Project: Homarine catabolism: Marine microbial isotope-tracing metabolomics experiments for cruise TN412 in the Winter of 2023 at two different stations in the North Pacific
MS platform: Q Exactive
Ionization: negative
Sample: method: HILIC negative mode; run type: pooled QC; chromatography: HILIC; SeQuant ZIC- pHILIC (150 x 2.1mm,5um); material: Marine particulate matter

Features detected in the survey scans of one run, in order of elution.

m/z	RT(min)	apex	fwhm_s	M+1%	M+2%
312.902	9.85	8.9e4	16	-	-
242.104	9.85	8.7e4	16	-	-
164.065	9.85	7.6e4	38	-	-
199.062	9.85	7.4e4	39	-	-
178.073	9.85	6.8e4	42	-	-
215.009	9.85	6.7e4	30	-	-
241.084	9.85	6.6e4	21	-	-
187.081	9.85	5.5e4	42	-	-
144.019	9.85	5.1e4	20	-	-
226.073	9.87	5.7e4	19	-	-
131.060	9.87	5.5e4	23	-	-
218.068	9.87	4.7e4	14	-	-
119.060	9.90	1.9e5	31	-	-
138.030	9.90	1.5e5	55	-	-
94.040	9.90	1.1e5	58	-	-
115.050	9.90	8.9e4	8	-	-
115.014	9.90	8.0e4	29	-	-
93.028	9.90	7.7e4	58	-	-
122.054	9.90	7.4e4	20	-	-
64.018	9.90	6.8e4	8	-	-
118.004	9.90	6.3e4	10	-	-
119.043	9.90	6.1e4	7	-	-
223.074	9.90	5.3e4	7	-	-
152.082	9.90	5.0e4	26	-	-
83.032	9.90	5.0e4	21	-	-
149.035	9.91	7.6e4	48	-	-
124.059	9.91	5.9e4	47	-	-
182.056	9.91	5.2e4	10	-	-
181.073	9.91	5.1e4	6	-	-
255.100	9.93	1.0e5	26	-	-
77.968	9.93	5.0e4	7	-	-
121.028	9.95	8.7e4	15	-	-
414.163	9.96	1.6e5	14	-	-
134.059	9.96	6.2e4	28	-	-
216.780	9.96	6.1e4	15	-	-
214.080	9.98	1.4e5	49	-	-
214.783	9.98	8.3e4	7	-	-
93.019	9.98	6.1e4	7	-	-
132.983	9.99	8.1e4	34	-	-
198.924	9.99	7.8e4	10	-	-
180.926	9.99	4.8e4	7	-	-
115.039	10.01	5.0e4	19	-	-
96.969	10.02	4.7e5	7	-	-
94.924	10.02	3.4e5	5	-	-
119.946	10.02	6.3e4	19	-	-
128.034	10.02	5.9e4	54	-	-
114.019	10.04	2.0e5	34	-	-
169.051	10.04	1.3e5	30	-	-
109.051	10.04	6.8e4	43	-	-
64.005	10.04	6.5e4	17	-	-
217.084	10.04	5.1e4	7	-	-
176.065	10.04	5.1e4	21	-	-
112.051	10.04	4.9e4	56	-	-
61.017	10.05	2.5e5	16	-	-
61.027	10.05	6.9e4	31	-	-
96.032	10.05	5.9e4	8	-	-
129.045	10.05	5.5e4	36	-	-
176.094	10.05	4.9e4	9	-	-
151.070	10.05	4.8e4	39	-	-
64.018	10.05	4.7e4	8	-	-
170.072	10.05	4.7e4	39	-	-
251.105	10.05	4.7e4	21	-	-
125.035	10.07	3.6e5	39	-	-
152.995	10.07	2.3e5	10	-	-
93.045	10.07	1.1e5	10	-	-
176.057	10.07	9.9e4	14	-	-
201.089	10.07	7.9e4	16	-	-
71.013	10.07	7.2e4	38	-	-
158.054	10.07	6.9e4	49	-	-
103.029	10.07	6.9e4	28	-	-
109.003	10.07	6.8e4	49	-	-
141.030	10.07	6.1e4	38	-	-
190.062	10.07	6.1e4	28	-	-
169.833	10.07	5.2e4	32	-	-
219.088	10.07	5.0e4	40	-	-
139.062	10.07	4.9e4	41	-	-
69.016	10.07	4.9e4	7	-	-
189.089	10.07	4.9e4	28	-	-
92.013	10.07	4.9e4	8	-	-
107.060	10.07	4.9e4	10	-	-
149.071	10.07	4.8e4	8	-	-
100.998	10.07	4.8e4	7	-	-
141.066	10.08	7.4e4	30	-	-
121.028	10.08	6.9e4	5	-	-
172.070	10.08	6.8e4	74	-	-
178.081	10.08	5.6e4	17	-	-
172.830	10.10	1.6e5	23	-	-
138.874	10.10	1.4e5	35	-	-
140.872	10.10	7.4e4	20	-	-
98.966	10.12	3.9e5	8	-	-
168.836	10.12	1.7e5	23	-	-
129.030	10.12	6.3e4	33	-	-
223.074	10.13	6.5e4	40	-	-
180.066	10.13	6.0e4	22	-	-
187.073	10.13	6.0e4	21	-	-
217.073	10.13	5.0e4	33	-	-
253.093	10.15	2.5e5	12	-	-
170.833	10.15	2.4e5	25	-	-
289.070	10.15	2.0e5	10	-	-
136.877	10.15	1.4e5	31	-	-
136.891	10.15	1.1e5	29	-	-
107.037	10.15	1.0e5	15	-	-
291.067	10.15	6.5e4	9	-	-
197.058	10.15	5.2e4	8	-	-
192.089	10.15	4.9e4	21	-	-
98.966	10.19	4.9e5	5	-	-
121.029	10.19	9.3e4	10	-	-
164.057	10.19	7.4e4	54	-	-
182.929	10.21	1.1e5	20	-	-
135.019	10.21	8.3e4	35	-	-
97.003	10.21	7.4e4	34	-	-
174.828	10.21	6.5e4	14	-	-
100.998	10.21	5.6e4	12	-	-
162.838	10.23	4.4e5	6	-	-
160.841	10.23	4.4e5	5	-	-
199.805	10.23	4.0e5	5	-	-
96.959	10.23	2.6e5	4	-	-
164.835	10.23	1.4e5	4	-	-
91.021	10.23	1.3e5	31	-	-
187.097	10.23	1.2e5	10	-	-
76.958	10.23	1.0e5	27	-	-
74.961	10.24	2.4e5	44	-	-
244.083	10.27	5.2e5	11	11	-
134.894	10.27	3.1e5	44	-	-
159.905	10.27	1.6e5	22	-	-
215.033	10.27	1.4e5	14	-	-
61.115	10.27	1.1e5	9	-	-
312.909	10.27	7.1e4	18	-	-
79.956	10.27	4.9e4	24	-	-
208.845	10.27	4.7e4	20	-	-
76.987	10.29	5.5e5	8	-	-
174.839	10.29	9.4e4	19	-	-
186.043	10.29	9.2e4	47	-	-
250.922	10.29	7.2e4	9	-	-
227.105	10.29	6.6e4	43	-	-
146.046	10.29	5.0e4	22	-	-
214.945	10.30	1.1e5	9	-	-
214.081	10.30	8.1e4	15	-	-
172.841	10.30	7.1e4	15	-	-
116.034	10.30	7.0e4	22	-	-
176.023	10.30	5.7e4	20	-	-
125.071	10.30	5.1e4	17	-	-
61.001	10.32	3.2e5	27	-	-
146.035	10.32	2.1e5	58	-	-
212.960	10.32	8.6e4	15	-	-
170.047	10.32	7.5e4	28	-	-
176.836	10.32	6.3e4	14	-	-
186.067	10.32	5.6e4	9	-	-
85.003	10.32	5.6e4	33	-	-
131.060	10.32	5.4e4	23	-	-
164.839	10.32	5.1e4	12	-	-
190.062	10.32	4.7e4	37	-	-
248.925	10.33	8.6e4	12	-	-
208.934	10.35	2.7e5	26	-	-
212.948	10.35	2.3e5	10	-	-
257.939	10.35	1.2e5	6	-	-
158.908	10.35	6.8e4	27	-	-
187.073	10.35	6.6e4	8	-	-
330.919	10.35	5.7e4	25	-	-
61.036	10.35	5.6e4	18	-	-
160.028	10.38	6.7e4	33	-	-
61.017	10.40	2.9e5	6	-	-
268.801	10.40	1.0e5	35	-	-
121.028	10.40	5.1e4	6	-	-
105.018	10.40	4.8e4	10	-	-
176.065	10.40	4.7e4	16	-	-
210.931	10.41	1.2e5	26	-	-
248.804	10.41	5.2e4	12	-	-
246.807	10.41	4.8e4	22	-	-
96.008	10.43	1.4e5	48	-	-
286.912	10.43	9.3e4	16	-	-
143.045	10.43	7.1e4	13	-	-
162.842	10.43	5.8e4	39	-	-
188.879	10.43	5.5e4	35	-	-
170.996	10.43	5.0e4	25	-	-
107.037	10.44	1.4e5	45	-	-
188.094	10.44	9.8e4	55	-	-
156.041	10.44	9.1e4	42	-	-
168.041	10.44	6.2e4	42	-	-
182.056	10.44	5.7e4	29	-	-
210.842	10.44	5.4e4	17	-	-
177.040	10.46	2.5e5	13	-	-
92.013	10.46	5.6e4	31	-	-
232.925	10.46	5.5e4	31	-	-
63.999	10.46	4.9e4	11	-	-
133.886	10.47	2.8e5	56	-	-
149.054	10.47	8.1e4	24	-	-
266.804	10.47	6.7e4	27	-	-
251.105	10.47	6.0e4	17	-	-
129.045	10.47	5.6e4	16	-	-
68.024	10.47	5.6e4	17	-	-
187.081	10.47	4.8e4	23	-	-
87.008	10.49	1.3e5	86	-	-
121.028	10.49	4.9e4	12	-	-
152.883	10.50	1.2e5	38	-	-
270.798	10.50	7.5e4	25	-	-
134.864	10.50	5.6e4	8	-	-
195.810	10.52	5.1e5	4	-	-
87.044	10.52	1.6e5	27	-	-
188.847	10.53	5.4e4	28	-	-
93.008	10.55	4.9e5	4	-	-
61.002	10.55	1.7e5	6	-	-
150.886	10.55	1.2e5	39	-	-
183.951	10.55	5.7e4	29	-	-
270.111	10.55	5.2e4	13	-	-
170.913	10.55	5.1e4	28	-	-
110.925	10.56	4.7e5	22	-	-
246.057	10.56	2.2e5	67	-	-
199.038	10.56	9.8e4	7	-	-
241.084	10.58	7.1e4	36	-	-
214.081	10.58	6.4e4	18	-	-
146.046	10.58	5.5e4	28	-	-
198.954	10.59	5.1e4	7	-	-
121.029	10.61	5.3e4	12	-	-
172.051	10.64	7.2e4	18	-	-
213.055	10.64	5.1e4	45	-	-
93.008	10.66	5.6e5	24	6	-
124.051	10.66	4.7e5	36	-	-
107.024	10.66	4.5e5	23	-	-
116.024	10.66	3.9e5	34	-	-
80.024	10.66	1.6e5	51	-	-
117.020	10.66	1.3e5	10	-	-
195.044	10.66	9.4e4	9	-	-
182.047	10.66	7.3e4	25	-	-
129.030	10.66	6.8e4	6	-	-
85.003	10.66	6.6e4	5	-	-
257.116	10.66	6.2e4	42	-	-
227.070	10.66	5.5e4	44	-	-
134.059	10.66	5.1e4	6	-	-
91.012	10.66	4.9e4	14	-	-
61.036	10.67	4.7e4	19	-	-
195.810	10.70	3.5e5	6	-	-
160.841	10.72	4.7e5	6	-	-
197.807	10.72	4.6e5	6	-	-
162.838	10.72	4.1e5	6	-	-
199.805	10.72	2.2e5	6	-	-
164.835	10.72	1.5e5	6	-	-
121.028	10.75	5.4e4	10	-	-
253.093	10.78	2.7e5	12	10	-
172.028	10.81	1.7e5	73	-	-
327.120	10.81	4.8e4	10	-	-
122.035	10.82	5.3e5	19	-	-
70.945	10.82	5.1e5	15	-	-
174.025	10.82	6.3e4	53	-	-
225.055	10.82	5.9e4	54	-	-
197.807	10.84	3.8e5	4	-	-
195.810	10.84	2.8e5	4	-	-
199.805	10.84	1.7e5	6	-	-
103.998	10.84	9.6e4	7	-	-
162.842	10.84	4.9e4	4	-	-
181.071	10.85	7.4e4	14	-	-
217.048	10.87	3.0e5	14	-	-
117.020	10.90	8.7e4	28	-	-
118.004	10.90	6.6e4	7	-	-
219.045	10.92	9.1e4	14	-	-
133.051	10.95	5.4e5	23	-	-
167.020	10.95	7.1e4	8	-	-
61.002	10.96	8.8e4	6	-	-
338.966	10.98	1.8e5	10	19	85
112.998	10.98	1.3e5	52	-	-
167.012	10.98	1.3e5	27	-	-
302.990	10.98	7.4e4	9	-	-
304.987	10.99	6.1e4	7	-	-
303.002	10.99	5.3e4	6	-	-
250.049	11.01	4.6e4	34	-	-
248.053	11.02	1.2e5	55	-	-
144.019	11.02	5.6e4	17	-	-
184.007	11.04	1.6e5	52	-	-
167.078	11.05	1.4e5	8	-	-
203.056	11.10	7.3e4	11	-	-
301.983	11.13	8.4e4	7	-	-
462.990	11.13	5.8e4	8	-	-
329.483	11.13	5.6e4	8	-	-
91.966	11.13	4.9e4	8	-	-
140.975	11.15	3.9e5	14	-	-
87.971	11.15	3.7e5	18	-	-
142.972	11.15	3.5e5	18	-	-
195.976	11.15	3.2e5	16	-	-
193.979	11.15	2.7e5	12	-	-
89.969	11.15	2.5e5	17	-	-
74.939	11.15	2.4e5	21	-	-
197.973	11.15	1.6e5	14	-	-
144.969	11.15	1.2e5	16	-	-
112.985	11.15	1.0e5	58	-	-
123.948	11.15	8.2e4	18	-	-
108.919	11.15	8.2e4	12	-	-
250.976	11.15	6.8e4	9	-	-
303.980	11.15	6.7e4	11	-	-
106.922	11.15	6.2e4	9	-	-
246.982	11.15	5.6e4	11	-	-
63.991	11.16	4.8e4	21	-	-
125.945	11.18	7.8e4	20	-	-
356.983	11.18	5.2e4	18	-	-
328.484	11.20	5.7e4	16	-	-
148.863	11.23	1.9e5	42	-	-
213.054	11.23	5.2e4	9	-	-
288.104	11.23	4.9e4	9	-	-
144.869	11.24	5.1e5	49	-	-
146.866	11.24	4.9e5	49	-	-
126.903	11.24	2.6e5	47	-	-
286.107	11.24	1.7e5	8	-	-
236.114	11.24	1.1e5	8	-	-
88.003	11.24	1.0e5	31	-	-
184.028	11.24	5.7e4	10	-	-
96.921	11.26	5.6e5	55	-	-
114.919	11.26	2.0e5	40	-	-
118.050	11.26	8.5e4	7	-	-
188.847	11.26	6.0e4	6	-	-
170.913	11.26	6.0e4	6	-	-
96.959	11.27	5.0e5	5	-	-
164.835	11.27	3.9e5	5	-	-
74.961	11.27	3.4e5	5	-	-
152.883	11.27	3.1e5	5	-	-
150.886	11.27	2.8e5	5	-	-
61.017	11.27	1.9e5	7	-	-
108.936	11.27	1.9e5	7	-	-
76.958	11.27	1.5e5	5	-	-
180.859	11.27	1.5e5	6	-	-
208.934	11.27	1.4e5	7	-	-
174.860	11.27	1.2e5	5	-	-
158.846	11.27	1.2e5	4	-	-
178.858	11.27	1.2e5	4	-	-
268.801	11.27	1.1e5	5	-	-
177.859	11.27	1.1e5	4	-	-
154.880	11.27	1.0e5	3	-	-
170.881	11.27	9.0e4	4	-	-
164.839	11.27	8.8e4	5	-	-
168.916	11.27	8.3e4	4	-	-
168.884	11.27	7.7e4	4	-	-
210.842	11.27	7.4e4	3	-	-
270.798	11.27	7.3e4	4	-	-
182.861	11.27	6.9e4	4	-	-
206.846	11.27	6.5e4	6	-	-
210.931	11.27	5.8e4	7	-	-
182.856	11.27	4.9e4	6	-	-
199.805	11.29	4.9e5	5	-	-
159.905	11.29	1.8e5	5	-	-
201.802	11.29	1.1e5	6	-	-
132.867	11.29	8.0e4	7	-	-
97.972	11.29	5.8e4	58	-	-
170.833	11.30	4.4e5	7	-	-
61.001	11.30	3.2e5	6	-	-
117.018	11.30	1.5e5	24	-	-
174.828	11.30	8.2e4	8	-	-
150.950	11.30	6.8e4	6	-	-
119.946	11.30	5.6e4	7	-	-
172.830	11.32	2.6e5	7	-	-
168.836	11.32	2.6e5	7	-	-
121.028	11.32	9.7e4	13	-	-
61.027	11.32	6.1e4	5	-	-
312.130	11.33	5.9e4	7	-	-
198.924	11.35	5.9e4	11	-	-
96.959	11.37	2.6e5	3	-	-
137.046	11.37	9.7e4	15	-	-
148.062	11.37	8.8e4	35	-	-
61.027	11.37	6.3e4	10	-	-
144.019	11.37	6.0e4	16	-	-
118.004	11.37	5.7e4	8	-	-
179.093	11.37	5.4e4	14	-	-
101.023	11.38	7.3e4	10	-	-
256.947	11.40	5.3e4	12	-	-
129.018	11.41	4.7e5	9	-	-
61.036	11.41	7.9e4	12	-	-
132.039	11.41	6.9e4	29	-	-
218.068	11.41	4.7e4	9	-	-
85.028	11.43	1.7e5	15	-	-
197.808	11.44	4.7e5	5	-	-
195.811	11.44	3.6e5	6	-	-
280.906	11.44	6.1e4	10	-	-
166.054	11.46	3.2e5	111	-	-
129.091	11.46	7.3e4	52	-	-
141.965	11.46	5.2e4	67	-	-
61.004	11.47	9.7e4	13	-	-
115.039	11.47	9.1e4	24	-	-
238.949	11.47	5.4e4	13	-	-
92.049	11.49	1.2e5	93	-	-
96.044	11.49	5.9e4	13	-	-
269.116	11.49	5.1e4	29	-	-
101.035	11.49	5.1e4	12	-	-
141.020	11.49	4.8e4	18	-	-
93.019	11.49	4.8e4	23	-	-
76.987	11.50	2.9e5	6	-	-
73.016	11.50	8.6e4	36	-	-
85.003	11.50	5.0e4	11	-	-
95.024	11.52	5.7e5	36	-	-
107.024	11.52	4.8e5	46	-	-
97.040	11.52	2.8e5	25	-	-
174.067	11.52	1.6e5	31	-	-
94.029	11.52	1.5e5	33	-	-
76.003	11.52	1.4e5	20	-	-
243.099	11.52	1.3e5	21	-	-
188.057	11.52	1.2e5	8	-	-
204.089	11.52	1.1e5	27	-	-
117.045	11.52	1.0e5	22	-	-
154.061	11.52	9.2e4	31	-	-
172.051	11.52	8.3e4	39	-	-
100.003	11.52	8.0e4	22	-	-
199.062	11.52	7.8e4	34	-	-
217.073	11.52	7.3e4	21	-	-
187.073	11.52	7.0e4	23	-	-
